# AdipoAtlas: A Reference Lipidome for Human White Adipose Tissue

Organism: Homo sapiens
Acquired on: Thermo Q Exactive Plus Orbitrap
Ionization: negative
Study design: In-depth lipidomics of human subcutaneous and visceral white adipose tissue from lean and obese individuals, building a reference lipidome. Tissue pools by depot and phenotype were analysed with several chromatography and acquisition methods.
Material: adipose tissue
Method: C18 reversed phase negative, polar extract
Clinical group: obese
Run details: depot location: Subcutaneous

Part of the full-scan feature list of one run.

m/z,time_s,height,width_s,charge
202.798,1663,1.6e5,25,-
593.814,1663,9.1e4,19,-
354.844,1663,5.1e4,6,-
635.752,1663,4.8e4,11,-
398.864,1663,4.6e4,12,-
328.840,1663,4.5e4,27,-
400.863,1663,4.2e4,16,-
264.849,1663,4.1e4,15,-
374.837,1663,4.1e4,13,-
565.766,1663,3.9e4,13,-
553.788,1663,3.9e4,9,-
655.784,1664,8.4e4,13,-
437.806,1664,7.3e4,13,-
527.824,1664,7.1e4,10,-
191.861,1664,6.9e4,13,-
633.754,1664,6.6e4,8,-
551.790,1664,5.5e4,11,-
326.849,1664,3.6e4,7,-
119.951,1664,3.5e4,19,-
435.808,1664,7.5e4,15,-
549.793,1664,6.3e4,11,-
161.884,1664,5.9e4,48,-
128.866,1664,5.1e4,13,-
567.764,1664,3.7e4,8,-
142.896,1665,3.3e5,6,-
327.881,1665,3.1e5,19,-
525.826,1665,1.6e5,13,-
260.853,1665,1.6e5,16,-
288.840,1665,1.2e5,24,-
503.796,1665,1.1e5,16,-
174.960,1665,6.8e4,19,-
189.863,1665,6.7e4,16,-
330.838,1665,4.6e4,23,-
531.783,1665,4.2e4,18,-
463.795,1665,4.0e4,18,-
102.902,1665,3.5e5,45,-
350.871,1665,1.5e5,35,-
223.824,1665,1.2e5,30,-
505.793,1665,8.8e4,18,-
290.838,1665,4.7e4,22,-
573.781,1665,3.9e4,16,-
152.925,1666,9.7e5,32,1
329.879,1666,1.2e5,19,-
188.868,1666,3.9e4,16,-
395.868,1666,2.3e5,26,-
153.933,1666,1.5e5,31,-
397.866,1666,9.1e4,25,-
550.791,1666,5.3e4,11,-
227.820,1666,4.4e4,17,-
169.916,1666,4.2e4,31,-
144.878,1666,3.8e4,9,-
548.793,1667,6.4e4,15,-
452.811,1667,5.3e4,10,-
266.910,1667,3.5e4,14,-
335.836,1667,3.8e4,23,-
155.931,1668,8.1e4,32,-
259.783,1668,5.3e4,29,-
212.882,1668,3.9e4,35,-
176.923,1668,1.7e5,40,-
333.837,1668,9.5e4,20,-
225.822,1668,9.5e4,26,-
454.809,1668,4.5e4,15,-
127.924,1669,1.1e5,34,-
373.838,1669,4.2e4,13,-
356.827,1669,6.1e4,30,-
186.906,1670,3.9e4,19,-
266.809,1670,3.6e4,21,-
375.836,1670,3.6e4,16,-
197.923,1670,1.3e5,33,-
463.856,1670,1.0e5,37,-
220.913,1670,8.9e4,52,-
160.897,1670,6.8e4,33,-
199.921,1670,6.4e4,26,-
142.896,1671,3.2e5,7,-
159.889,1671,9.0e4,33,-
222.911,1671,4.9e4,41,-
205.878,1672,6.2e4,24,-
100.905,1673,7.1e5,4,-
401.825,1673,6.2e4,28,-
159.887,1673,2.4e5,64,-
265.910,1673,4.5e4,32,-
465.854,1674,5.2e4,32,-
161.888,1674,4.4e4,32,-
203.879,1675,1.0e5,32,-
469.812,1675,3.7e4,33,-
226.869,1675,7.8e4,39,-
278.880,1675,3.8e4,44,-
424.815,1676,3.9e4,38,-
271.867,1676,3.7e4,28,-
257.785,1677,5.7e4,27,-
441.825,1677,3.6e4,26,-
288.900,1680,6.4e4,70,-
161.885,1681,1.0e5,57,-
142.896,1682,3.1e5,16,-
294.857,1684,3.6e4,35,-
238.893,1685,8.3e4,3,-
194.927,1685,3.6e4,38,-
272.899,1686,4.9e4,66,-
339.854,1686,4.5e4,37,-
182.879,1686,4.1e4,29,-
100.905,1686,6.4e5,8,-
164.842,1689,3.6e5,11,-
238.894,1689,8.4e4,13,-
100.904,1689,4.2e5,3,-
333.898,1690,1.3e5,63,-
531.843,1690,3.8e4,44,-
216.909,1691,8.8e4,62,-
202.798,1692,6.8e4,16,-
134.866,1692,3.2e5,12,-
100.905,1693,5.7e5,4,-
335.896,1694,6.4e4,49,-
100.904,1696,5.3e5,8,-
100.904,1697,3.5e5,4,-
401.885,1697,5.1e4,74,-
112.986,1699,1.0e6,4,-
100.905,1699,5.1e5,7,-
112.986,1701,1.0e6,2,-
100.905,1706,4.3e5,5,-
234.761,1706,1.2e6,93,-
202.798,1708,3.9e4,5,-
112.986,1710,1.1e6,3,-
100.905,1711,4.3e5,5,-
112.986,1716,1.2e6,4,-
164.842,1718,8.3e4,11,-
112.985,1733,1.2e6,6,-
164.842,1740,4.8e4,9,-
112.986,1741,1.2e6,4,-
164.842,1748,3.7e4,3,-
167.837,1755,6.8e4,141,-
169.833,1757,5.6e4,153,-
206.973,1759,8.4e5,61,-
112.986,1770,1.2e6,3,-
206.973,1777,8.9e5,18,-
198.803,1787,5.5e4,3,-
198.803,1788,5.0e4,5,-
198.803,1793,5.1e4,2,-
198.803,1797,5.0e4,8,-
198.803,1804,4.5e4,7,-
198.803,1810,4.4e4,3,-
198.803,1818,3.9e4,5,-
206.973,1819,1.0e6,44,-
198.803,1824,4.3e4,10,-
198.803,1836,4.2e4,9,-
198.803,1839,3.7e4,5,-
198.803,1856,4.0e4,3,-
112.986,1858,1.2e6,6,-
198.803,1865,3.7e4,7,-
198.803,1888,3.5e4,8,-
112.986,1900,1.2e6,7,-
